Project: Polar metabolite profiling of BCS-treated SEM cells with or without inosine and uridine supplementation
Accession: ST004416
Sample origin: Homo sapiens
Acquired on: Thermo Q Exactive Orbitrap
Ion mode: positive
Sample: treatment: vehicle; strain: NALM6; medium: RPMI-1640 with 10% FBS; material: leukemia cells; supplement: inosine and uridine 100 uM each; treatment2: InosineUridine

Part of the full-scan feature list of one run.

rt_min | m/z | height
15.66 | 803.953 | 6.8e4
15.68 | 310.310 | 5.3e4
15.68 | 180.175 | 4.7e4
15.68 | 103.058 | 4.6e4
15.70 | 238.089 | 4.5e4
15.72 | 712.220 | 4.7e4
15.74 | 993.305 | 5.3e4
15.74 | 254.211 | 4.5e4
15.78 | 234.061 | 5.2e4
15.80 | 120.065 | 5.5e5
15.80 | 232.093 | 9.8e4
15.80 | 119.082 | 7.1e4
15.82 | 89.035 | 5.1e4
15.82 | 118.090 | 4.7e4
15.82 | 219.057 | 4.5e4
15.84 | 993.907 | 4.6e4
15.88 | 618.198 | 8.2e4
15.88 | 256.227 | 4.7e4
15.92 | 621.568 | 1.4e5
15.94 | 234.149 | 4.8e4
15.94 | 216.159 | 4.6e4
15.94 | 993.505 | 4.5e4
16.04 | 244.023 | 6.1e4
16.10 | 162.087 | 7.7e4
16.14 | 621.067 | 5.6e4
16.16 | 176.103 | 7.1e5
16.16 | 552.101 | 4.5e4
16.24 | 262.143 | 4.7e4
16.28 | 618.323 | 7.8e4
16.28 | 118.082 | 4.7e4
16.30 | 710.649 | 5.2e4
16.30 | 706.225 | 4.9e4
16.30 | 993.706 | 4.6e4
16.34 | 712.219 | 5.1e4
16.36 | 224.979 | 6.8e4
16.38 | 138.076 | 7.8e4
16.38 | 212.105 | 4.6e4
16.40 | 311.944 | 5.1e4
16.42 | 827.753 | 6.2e4
16.50 | 621.818 | 7.2e4
16.52 | 145.061 | 5.8e4
16.52 | 378.900 | 4.5e4
16.54 | 164.103 | 6.4e5
16.54 | 421.000 | 7.3e4
16.54 | 400.887 | 5.5e4
16.58 | 119.086 | 2.2e5
16.64 | 712.077 | 5.9e4
16.68 | 118.090 | 6.6e4
16.70 | 256.983 | 5.2e4
16.72 | 375.937 | 7.6e4
16.74 | 705.938 | 7.5e4
16.76 | 163.071 | 8.8e5
16.76 | 119.085 | 1.9e5
16.76 | 351.937 | 9.1e4
16.84 | 119.086 | 2.1e5
16.84 | 180.894 | 6.8e4
16.97 | 269.060 | 4.6e4
17.11 | 304.899 | 4.6e4
